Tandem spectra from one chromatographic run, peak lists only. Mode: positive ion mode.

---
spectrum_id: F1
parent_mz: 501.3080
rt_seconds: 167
productMz: [70.070, 120.088, 136.080, 155.085, 167.127, 183.154, 184.088, 213.094, 217.138, 229.105, 230.119, 231.123, 233.136, 240.176, 245.131, 252.136, 257.133, 261.129, 301.195, 318.151, 329.191, 337.228, 338.236, 365.226, 387.206, 399.207, 408.199, 409.187]
y: [19, 8, 15, 28, 4, 17, 11, 18, 19, 18, 100, 16, 18, 6, 12, 11, 5, 19, 13, 6, 5, 28, 6, 5, 6, 13, 9, 4]

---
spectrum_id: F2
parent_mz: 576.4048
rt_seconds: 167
productMz: [70.075, 110.078, 116.074, 117.084, 164.108, 178.135, 183.155, 184.155, 206.128, 211.148, 212.146, 223.162, 224.160, 229.161, 230.157, 234.125, 251.157, 252.158, 293.794, 326.210, 327.217, 330.189, 371.911, 410.852, 433.304, 461.288, 467.128, 538.728]
y: [5, 25, 6, 8, 6, 21, 24, 9, 10, 88, 12, 65, 10, 20, 6, 7, 100, 18, 6, 36, 5, 8, 5, 6, 8, 11, 6, 9]

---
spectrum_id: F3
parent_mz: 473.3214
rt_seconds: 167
productMz: [70.070, 86.100, 167.086, 170.065, 183.148, 194.136, 199.087, 217.138, 223.063, 229.158, 230.158, 244.129, 245.130, 247.046, 259.061, 288.194, 290.015, 297.048, 328.200, 335.656, 345.134, 363.295, 375.102, 388.176, 407.255, 420.155, 437.125, 457.862]
y: [5, 7, 5, 8, 13, 7, 5, 29, 7, 100, 20, 4, 8, 6, 4, 4, 5, 4, 5, 6, 7, 6, 4, 4, 4, 7, 7, 7]

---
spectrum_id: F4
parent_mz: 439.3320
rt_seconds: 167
productMz: [98.058, 124.089, 126.060, 147.084, 167.119, 171.081, 183.155, 195.109, 211.149, 215.153, 217.115, 228.117, 229.163, 230.117, 233.132, 237.100, 252.132, 261.138, 278.155, 292.201, 299.183, 310.152, 326.209, 327.218, 338.218, 352.192, 371.198, 421.279]
y: [8, 7, 6, 6, 8, 6, 36, 7, 30, 8, 8, 8, 100, 13, 11, 6, 8, 7, 6, 6, 6, 7, 33, 6, 7, 7, 6, 8]

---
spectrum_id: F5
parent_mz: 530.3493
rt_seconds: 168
productMz: [70.069, 120.087, 127.092, 155.086, 183.154, 217.139, 229.161, 230.163, 245.133, 274.161, 284.144, 302.152, 376.231]
y: [4, 3, 15, 25, 3, 3, 100, 8, 2, 3, 6, 4, 2]

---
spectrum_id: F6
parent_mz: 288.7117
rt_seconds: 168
productMz: [70.071, 81.049, 82.056, 84.072, 86.094, 93.048, 95.063, 107.066, 110.076, 116.076, 117.084, 121.048, 138.074, 164.097, 166.074, 172.074, 178.141, 179.146, 184.083, 198.108, 218.140, 223.161, 224.162, 251.151, 252.152, 261.107, 270.192, 287.113]
y: [19, 5, 4, 4, 4, 17, 13, 6, 100, 18, 4, 4, 7, 5, 4, 4, 42, 11, 4, 4, 4, 42, 9, 11, 5, 4, 4, 5]

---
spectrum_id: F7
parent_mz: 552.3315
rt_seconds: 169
productMz: [136.037, 147.084, 155.090, 182.082, 183.159, 198.090, 211.155, 212.109, 229.168, 233.141, 252.136, 272.149, 296.148, 324.143, 325.228, 329.715, 336.111, 342.148, 343.137, 348.125, 360.131, 411.188, 412.197, 438.221, 439.202, 440.199, 441.213, 528.333]
y: [8, 6, 6, 8, 17, 6, 6, 6, 10, 8, 8, 7, 12, 11, 6, 10, 7, 14, 12, 7, 7, 7, 7, 7, 100, 35, 11, 6]

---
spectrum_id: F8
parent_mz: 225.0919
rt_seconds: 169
productMz: [107.145, 134.066, 152.052, 153.054, 159.069, 169.077, 170.065, 171.056, 179.064, 180.069, 181.081, 196.095, 198.081, 207.063, 208.063, 210.100, 222.093]
y: [5, 3, 21, 7, 4, 3, 5, 8, 100, 31, 17, 3, 5, 61, 16, 6, 6]

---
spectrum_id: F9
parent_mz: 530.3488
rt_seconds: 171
productMz: [70.069, 127.093, 155.087, 183.156, 217.143, 229.161, 230.162, 284.143, 302.152]
y: [6, 14, 19, 3, 2, 100, 7, 4, 5]

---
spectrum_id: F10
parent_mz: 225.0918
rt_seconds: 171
productMz: [102.041, 128.040, 129.051, 152.056, 153.053, 154.068, 169.086, 170.065, 171.056, 179.064, 179.146, 180.069, 181.078, 185.782, 188.135, 196.089, 197.074, 206.015, 207.060, 208.063, 210.128]
y: [5, 5, 12, 15, 5, 5, 4, 10, 10, 100, 5, 13, 4, 8, 4, 7, 10, 6, 67, 12, 4]

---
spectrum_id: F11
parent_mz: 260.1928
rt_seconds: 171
productMz: [130.067, 133.065, 146.070, 147.076, 159.077, 162.069, 163.065, 168.084, 172.081, 173.088, 175.068, 186.093, 188.135, 189.084, 195.061, 199.097, 220.103, 221.059, 222.093, 242.174, 243.125, 256.064, 258.155]
y: [16, 10, 12, 13, 13, 11, 10, 13, 10, 11, 100, 23, 21, 13, 18, 13, 10, 10, 19, 13, 11, 15, 8]

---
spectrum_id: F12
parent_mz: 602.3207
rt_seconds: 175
productMz: [116.075, 126.085, 167.091, 197.114, 215.091, 217.138, 218.145, 229.153, 235.121, 243.083, 245.137, 246.145, 263.153, 277.167, 287.102, 304.165, 312.143, 340.135, 345.063, 345.170, 357.222, 358.717, 360.185, 361.233, 387.197, 444.190, 459.200, 572.698]
y: [15, 13, 16, 12, 9, 100, 29, 11, 11, 10, 46, 10, 17, 10, 9, 11, 25, 15, 11, 14, 10, 9, 12, 9, 10, 10, 11, 11]

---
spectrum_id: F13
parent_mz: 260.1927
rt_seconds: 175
productMz: [107.053, 120.087, 138.029, 146.058, 147.076, 158.058, 159.071, 160.072, 172.088, 173.088, 175.067, 183.116, 186.067, 187.089, 189.085, 202.085, 214.129, 216.130, 258.145]
y: [20, 42, 21, 16, 23, 22, 28, 18, 24, 18, 100, 17, 38, 24, 26, 20, 15, 22, 26]

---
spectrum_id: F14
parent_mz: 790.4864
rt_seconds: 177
productMz: [136.078, 155.088, 217.138, 221.219, 229.160, 230.168, 233.132, 245.134, 252.137, 261.130, 262.133, 269.160, 286.182, 337.219, 342.188, 383.233, 384.238, 390.198, 399.201, 408.196, 409.199, 470.551, 505.232, 506.245, 530.305, 563.266, 627.351, 677.333]
y: [5, 17, 8, 3, 46, 5, 17, 18, 4, 14, 3, 4, 24, 7, 4, 100, 20, 5, 5, 12, 5, 4, 5, 4, 14, 4, 4, 3]

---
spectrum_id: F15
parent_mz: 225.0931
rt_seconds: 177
productMz: [151.045, 152.062, 153.052, 154.052, 170.061, 171.064, 179.065, 180.068, 181.079, 184.992, 189.071, 196.104, 197.058, 207.059, 208.061]
y: [4, 6, 5, 3, 4, 5, 100, 14, 5, 3, 4, 3, 3, 43, 12]

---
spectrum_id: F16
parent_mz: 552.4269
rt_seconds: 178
productMz: [98.063, 110.094, 116.086, 129.124, 155.162, 183.151, 184.157, 187.105, 197.131, 211.152, 212.153, 229.159, 230.161, 231.169, 243.104, 245.136, 274.108, 294.187, 304.153, 308.211, 324.227, 342.243, 409.754, 421.331, 422.182, 439.293, 508.236, 537.204]
y: [4, 3, 4, 5, 8, 11, 6, 3, 5, 55, 4, 100, 14, 6, 4, 8, 3, 6, 5, 5, 27, 9, 3, 4, 6, 5, 4, 4]

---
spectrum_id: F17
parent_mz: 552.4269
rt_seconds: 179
productMz: [70.067, 71.076, 86.102, 164.132, 183.154, 184.155, 203.109, 209.103, 211.149, 212.151, 213.076, 229.160, 230.162, 231.169, 255.176, 264.060, 278.214, 296.231, 306.220, 307.229, 316.164, 324.233, 342.243, 365.217, 421.283, 439.291, 450.214, 518.910]
y: [2, 2, 5, 2, 25, 3, 3, 3, 36, 3, 2, 100, 8, 4, 2, 3, 3, 3, 7, 2, 2, 4, 3, 2, 2, 2, 2, 3]

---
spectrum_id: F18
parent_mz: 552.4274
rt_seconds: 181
productMz: [86.102, 126.049, 183.154, 184.155, 211.149, 212.152, 229.159, 230.160, 306.229, 307.207, 324.234, 325.216, 342.244, 421.283, 439.294]
y: [8, 2, 26, 6, 40, 5, 100, 9, 5, 2, 12, 2, 3, 2, 6]

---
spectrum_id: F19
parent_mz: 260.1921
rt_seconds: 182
productMz: [102.093, 116.051, 130.074, 146.065, 147.078, 159.064, 162.057, 173.079, 175.069, 176.069, 177.068, 184.083, 186.092, 188.072, 202.084, 226.110, 258.164]
y: [16, 16, 15, 32, 11, 40, 18, 11, 100, 19, 17, 20, 52, 12, 10, 10, 15]

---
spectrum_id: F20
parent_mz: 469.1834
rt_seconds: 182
productMz: [130.060, 169.135, 227.059, 229.100, 231.115, 238.180, 246.069, 247.064, 248.059, 251.151, 265.066, 268.993, 277.167, 292.135, 326.055, 337.234, 360.252]
y: [5, 6, 5, 5, 9, 5, 100, 31, 6, 5, 5, 5, 10, 7, 5, 5, 7]

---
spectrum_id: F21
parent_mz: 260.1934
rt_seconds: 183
productMz: [119.079, 144.047, 146.068, 147.073, 148.068, 156.076, 159.071, 160.067, 162.065, 167.086, 175.067, 176.069, 183.073, 185.088, 186.090, 187.061, 188.074, 189.077, 191.031, 202.094, 206.073, 214.129, 215.100, 216.083, 242.162, 258.200]
y: [11, 12, 11, 22, 11, 8, 29, 8, 9, 6, 100, 25, 7, 11, 20, 12, 29, 14, 8, 9, 7, 14, 8, 10, 7, 8]

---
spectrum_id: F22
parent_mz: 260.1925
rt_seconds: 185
productMz: [120.054, 128.054, 130.067, 133.057, 146.070, 147.069, 158.073, 159.074, 162.061, 172.083, 175.069, 176.075, 182.934, 184.074, 185.082, 186.093, 188.068, 189.089, 190.098, 200.071, 228.146, 238.131, 258.166]
y: [8, 8, 8, 6, 8, 23, 14, 54, 16, 7, 100, 19, 8, 14, 8, 13, 19, 9, 9, 7, 12, 11, 15]

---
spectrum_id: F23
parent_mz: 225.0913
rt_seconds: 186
productMz: [120.054, 152.052, 153.053, 169.086, 170.060, 172.066, 178.036, 179.065, 180.066, 181.076, 183.979, 184.083, 207.061, 208.063, 209.073, 212.058]
y: [4, 4, 13, 3, 5, 4, 11, 100, 14, 9, 3, 3, 41, 5, 6, 5]

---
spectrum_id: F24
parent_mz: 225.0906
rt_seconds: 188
productMz: [75.026, 105.031, 121.055, 127.046, 131.057, 138.111, 153.049, 154.052, 170.065, 178.037, 179.064, 180.067, 181.075, 197.078, 207.060, 208.067]
y: [4, 5, 4, 7, 5, 5, 5, 7, 4, 29, 100, 32, 10, 12, 27, 11]

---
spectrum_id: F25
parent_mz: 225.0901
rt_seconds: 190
productMz: [120.054, 141.109, 152.049, 153.052, 169.086, 170.060, 171.071, 178.033, 179.065, 180.069, 181.081, 197.078, 207.063, 208.060]
y: [3, 4, 24, 7, 4, 6, 10, 5, 100, 21, 4, 5, 27, 8]

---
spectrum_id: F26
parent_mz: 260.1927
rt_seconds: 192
productMz: [89.041, 93.061, 104.060, 130.067, 134.081, 144.047, 146.067, 147.074, 148.076, 149.086, 158.075, 159.076, 160.073, 162.060, 172.086, 173.088, 175.069, 176.071, 183.073, 185.088, 186.092, 188.076, 189.083, 198.086, 202.085, 203.101, 217.933, 258.196]
y: [7, 7, 6, 5, 4, 5, 11, 26, 7, 4, 5, 39, 6, 20, 13, 6, 100, 13, 11, 7, 16, 30, 13, 5, 6, 12, 8, 5]

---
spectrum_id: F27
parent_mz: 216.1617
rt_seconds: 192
productMz: [130.067, 131.080, 137.028, 144.047, 158.060, 159.072, 160.076, 161.077, 172.075]
y: [7, 5, 6, 4, 8, 100, 16, 5, 13]

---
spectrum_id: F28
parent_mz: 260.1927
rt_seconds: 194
productMz: [104.060, 116.059, 130.072, 141.079, 144.055, 145.043, 146.058, 147.072, 148.071, 159.071, 160.076, 162.061, 172.083, 174.059, 175.069, 176.075, 177.213, 184.006, 184.084, 186.102, 188.074, 189.081, 190.082, 197.087, 200.109, 212.101, 242.157, 258.158]
y: [7, 6, 6, 5, 5, 6, 8, 9, 6, 52, 15, 12, 5, 10, 100, 13, 4, 6, 4, 11, 32, 14, 5, 5, 6, 6, 5, 8]

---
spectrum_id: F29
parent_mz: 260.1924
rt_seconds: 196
productMz: [104.057, 130.077, 133.058, 142.072, 143.077, 146.065, 147.071, 148.074, 158.066, 159.074, 160.083, 161.045, 162.061, 163.074, 172.088, 174.062, 175.067, 176.071, 184.084, 185.088, 186.089, 187.099, 188.079, 189.081, 200.115, 214.130, 242.162, 258.164]
y: [4, 7, 12, 5, 6, 21, 33, 6, 15, 29, 4, 6, 5, 5, 4, 4, 100, 25, 7, 4, 16, 9, 21, 12, 8, 6, 4, 11]

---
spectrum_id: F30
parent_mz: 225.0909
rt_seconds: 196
productMz: [129.042, 152.056, 153.053, 159.077, 170.060, 171.063, 172.080, 178.048, 179.065, 180.069, 181.084, 181.155, 186.992, 197.076, 207.061, 208.066]
y: [2, 6, 11, 2, 2, 7, 3, 2, 100, 16, 3, 2, 2, 7, 57, 11]

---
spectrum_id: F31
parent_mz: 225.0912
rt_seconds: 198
productMz: [152.055, 153.051, 159.073, 170.065, 171.060, 179.066, 180.067, 197.077, 198.084, 207.063, 208.064]
y: [12, 7, 5, 3, 5, 100, 14, 8, 3, 40, 9]

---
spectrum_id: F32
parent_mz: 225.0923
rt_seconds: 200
productMz: [152.055, 153.051, 170.064, 171.061, 179.066, 180.069, 197.078, 207.061, 208.064]
y: [7, 5, 3, 2, 100, 12, 3, 25, 4]

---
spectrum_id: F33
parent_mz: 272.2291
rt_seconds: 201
productMz: [159.073, 160.084, 168.085, 172.081, 172.150, 175.056, 179.059, 184.084, 185.082, 198.098, 199.115, 207.056, 241.141, 255.015, 256.176, 270.191]
y: [81, 19, 33, 65, 26, 14, 16, 44, 37, 26, 15, 11, 17, 15, 16, 100]

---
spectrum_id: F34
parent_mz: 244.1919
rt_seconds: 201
productMz: [146.066, 157.090, 159.073, 160.075, 162.054, 172.091, 175.072, 176.069, 184.076, 185.092, 186.088, 216.102, 224.111, 242.162]
y: [17, 13, 100, 51, 11, 17, 14, 15, 37, 22, 19, 17, 13, 32]

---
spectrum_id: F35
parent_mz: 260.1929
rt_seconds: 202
productMz: [132.081, 146.066, 147.073, 148.079, 158.068, 159.071, 160.082, 161.077, 162.063, 169.086, 172.081, 173.088, 174.003, 175.068, 176.074, 183.081, 184.074, 186.097, 188.078, 189.082, 200.110, 202.094, 216.111, 217.049, 231.092, 248.934, 257.750, 258.159]
y: [4, 22, 16, 3, 12, 43, 4, 3, 6, 3, 12, 6, 3, 100, 15, 3, 10, 14, 11, 14, 5, 4, 3, 3, 3, 4, 3, 9]

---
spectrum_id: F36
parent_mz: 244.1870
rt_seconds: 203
productMz: [141.063, 146.070, 156.084, 158.074, 159.074, 160.081, 162.065, 172.081, 173.079, 174.053, 175.072, 176.073, 183.073, 184.080, 185.096, 187.105, 197.090, 199.106, 212.128, 217.106, 230.802, 237.149, 242.170]
y: [8, 9, 12, 11, 100, 25, 11, 64, 20, 23, 11, 17, 17, 36, 9, 10, 16, 9, 9, 10, 16, 9, 28]

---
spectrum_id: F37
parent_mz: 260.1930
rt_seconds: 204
productMz: [104.060, 116.058, 132.059, 133.050, 145.089, 146.067, 147.073, 155.075, 159.071, 160.078, 163.065, 172.087, 174.061, 175.066, 176.072, 177.080, 183.075, 186.090, 187.114, 188.076, 196.077, 198.101, 199.097, 200.111, 202.166, 227.098, 242.152, 258.155]
y: [4, 5, 4, 10, 4, 33, 30, 4, 53, 13, 4, 8, 4, 100, 30, 4, 4, 25, 5, 17, 4, 5, 5, 5, 4, 5, 5, 6]

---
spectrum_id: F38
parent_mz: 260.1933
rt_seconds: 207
productMz: [119.079, 130.067, 144.047, 146.066, 147.074, 158.068, 159.074, 160.084, 161.069, 162.061, 172.084, 173.088, 175.068, 176.075, 177.069, 185.079, 186.091, 187.088, 188.073, 189.087, 198.096, 200.123, 201.089, 202.108, 204.129, 214.148, 242.160, 258.182]
y: [5, 4, 3, 19, 23, 4, 42, 4, 4, 14, 5, 10, 100, 26, 5, 8, 20, 3, 43, 8, 10, 3, 4, 4, 3, 6, 7, 14]

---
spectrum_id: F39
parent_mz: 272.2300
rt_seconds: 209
productMz: [120.047, 147.072, 158.070, 159.072, 160.076, 168.084, 172.082, 173.083, 175.065, 176.077, 184.082, 185.087, 186.089, 188.077, 198.091, 200.114, 202.121, 203.892, 225.086, 270.189]
y: [12, 6, 10, 83, 12, 46, 64, 19, 34, 13, 40, 31, 35, 11, 8, 9, 8, 9, 7, 100]

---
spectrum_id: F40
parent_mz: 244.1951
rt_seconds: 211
productMz: [118.065, 146.068, 153.073, 159.072, 160.075, 169.086, 172.086, 174.121, 175.078, 184.075, 185.083, 186.063, 189.081, 198.099, 201.089, 242.158]
y: [6, 21, 12, 100, 17, 7, 33, 8, 13, 25, 23, 8, 8, 10, 7, 40]

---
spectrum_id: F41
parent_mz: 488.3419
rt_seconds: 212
productMz: [84.054, 125.100, 157.097, 185.140, 209.131, 225.066, 230.163, 242.152, 244.169, 260.170, 261.179, 412.288, 413.272, 430.302, 470.278]
y: [38, 46, 46, 55, 38, 41, 100, 52, 71, 84, 38, 43, 41, 43, 75]

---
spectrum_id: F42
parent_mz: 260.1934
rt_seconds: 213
productMz: [80.059, 104.050, 129.073, 130.072, 136.923, 144.061, 146.067, 147.072, 156.084, 158.065, 159.072, 160.075, 162.058, 172.082, 173.079, 175.068, 176.071, 183.078, 186.092, 187.070, 188.075, 189.080, 198.095, 200.072, 201.083, 202.090, 214.138, 258.169]
y: [3, 2, 3, 4, 3, 2, 15, 20, 4, 16, 31, 6, 11, 8, 6, 100, 17, 2, 14, 2, 26, 9, 3, 6, 4, 4, 2, 5]

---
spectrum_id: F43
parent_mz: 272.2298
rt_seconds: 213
productMz: [120.054, 133.065, 145.066, 146.066, 158.062, 159.074, 160.070, 168.089, 169.077, 172.082, 173.089, 174.082, 175.067, 177.230, 184.081, 185.085, 186.098, 187.100, 188.069, 198.108, 199.097, 210.109, 214.129, 227.117, 257.156, 270.192]
y: [7, 7, 11, 7, 9, 100, 14, 9, 8, 28, 5, 8, 14, 5, 83, 40, 24, 6, 7, 7, 10, 5, 5, 6, 6, 92]

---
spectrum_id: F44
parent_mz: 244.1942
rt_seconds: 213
productMz: [130.074, 146.058, 147.071, 152.065, 158.074, 159.074, 160.076, 168.097, 170.065, 172.084, 173.088, 174.068, 175.061, 184.080, 185.089, 186.093, 213.086, 242.158]
y: [18, 31, 18, 11, 8, 100, 66, 13, 11, 68, 9, 18, 10, 34, 10, 33, 9, 11]

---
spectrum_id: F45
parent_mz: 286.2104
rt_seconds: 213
productMz: [132.089, 146.066, 147.076, 156.092, 159.073, 162.055, 167.094, 172.080, 173.085, 175.070, 184.079, 185.088, 186.064, 188.071, 192.108, 196.077, 198.101, 204.958, 212.107, 226.120, 240.142, 268.199, 269.182, 270.193, 271.186, 284.212]
y: [13, 12, 17, 15, 66, 28, 20, 68, 32, 61, 36, 14, 24, 42, 12, 14, 35, 25, 8, 22, 18, 12, 16, 100, 23, 29]

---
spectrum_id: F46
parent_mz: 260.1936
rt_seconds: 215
productMz: [130.070, 133.057, 143.183, 145.052, 146.062, 147.073, 148.075, 158.068, 159.071, 160.075, 161.083, 162.060, 172.080, 173.087, 175.068, 176.071, 177.077, 184.080, 185.079, 186.085, 187.093, 188.075, 189.078, 198.098, 201.084, 203.110, 214.133, 258.165]
y: [5, 5, 3, 3, 12, 18, 4, 4, 32, 7, 4, 4, 10, 4, 100, 15, 3, 8, 3, 3, 5, 26, 5, 7, 4, 3, 3, 4]

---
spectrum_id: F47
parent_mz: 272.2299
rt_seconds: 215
productMz: [85.074, 120.054, 129.073, 130.065, 131.046, 132.059, 145.057, 146.070, 157.097, 158.063, 159.073, 160.078, 168.083, 169.094, 172.081, 173.085, 175.067, 184.079, 185.088, 186.088, 187.098, 188.078, 189.054, 196.095, 198.097, 212.110, 228.137, 270.189]
y: [5, 5, 5, 4, 5, 4, 11, 6, 6, 7, 100, 28, 22, 6, 60, 27, 22, 82, 40, 9, 6, 7, 4, 4, 11, 4, 5, 59]

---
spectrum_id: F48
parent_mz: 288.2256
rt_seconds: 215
productMz: [121.090, 123.125, 133.064, 146.058, 156.092, 158.065, 159.075, 160.078, 162.073, 172.079, 174.062, 175.071, 176.069, 177.077, 184.078, 185.079, 186.085, 187.096, 198.097, 199.118, 200.105, 212.110, 240.148, 257.125, 264.724, 270.190, 271.188, 286.184]
y: [10, 11, 14, 26, 17, 45, 100, 21, 10, 14, 15, 26, 33, 13, 60, 16, 33, 10, 25, 11, 11, 12, 15, 12, 24, 44, 11, 80]

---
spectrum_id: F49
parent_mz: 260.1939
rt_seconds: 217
productMz: [104.073, 128.054, 130.069, 143.077, 146.064, 147.072, 158.067, 159.073, 160.078, 162.056, 163.057, 172.081, 175.067, 176.074, 177.077, 184.079, 186.088, 187.105, 188.075, 189.079, 198.098, 199.096, 200.112, 202.094, 214.129, 215.132, 243.164, 258.160]
y: [3, 2, 5, 2, 22, 20, 8, 35, 5, 8, 3, 12, 100, 12, 6, 4, 8, 3, 29, 4, 2, 3, 4, 2, 4, 2, 2, 9]

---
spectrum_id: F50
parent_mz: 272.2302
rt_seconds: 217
productMz: [103.061, 120.050, 123.111, 145.056, 146.065, 156.076, 157.081, 158.066, 159.072, 160.076, 162.057, 167.086, 168.088, 169.086, 171.139, 172.081, 173.087, 175.069, 183.896, 184.079, 185.087, 186.095, 198.094, 206.952, 212.122, 226.139, 270.014, 270.190]
y: [4, 6, 5, 4, 6, 4, 4, 4, 90, 13, 4, 4, 16, 4, 4, 48, 27, 12, 4, 68, 60, 21, 16, 5, 9, 5, 3, 100]

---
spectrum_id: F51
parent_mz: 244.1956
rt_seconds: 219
productMz: [120.054, 130.067, 131.076, 144.080, 146.063, 147.076, 159.073, 160.078, 161.093, 162.060, 172.079, 173.086, 174.087, 175.064, 176.062, 177.049, 184.080, 185.083, 186.086, 188.074, 192.090, 197.102, 200.114, 226.138, 227.088, 242.161]
y: [3, 3, 3, 3, 8, 3, 100, 15, 2, 10, 39, 6, 6, 13, 4, 3, 34, 15, 10, 8, 3, 3, 2, 2, 2, 12]

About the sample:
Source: Pseudomonas aeruginosa
Mass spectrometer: microTOF LC
Preparation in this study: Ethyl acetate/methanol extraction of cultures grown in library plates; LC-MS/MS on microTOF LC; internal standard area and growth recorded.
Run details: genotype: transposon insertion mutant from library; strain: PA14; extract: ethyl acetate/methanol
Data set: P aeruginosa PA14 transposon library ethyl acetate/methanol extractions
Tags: proteomics
Accession: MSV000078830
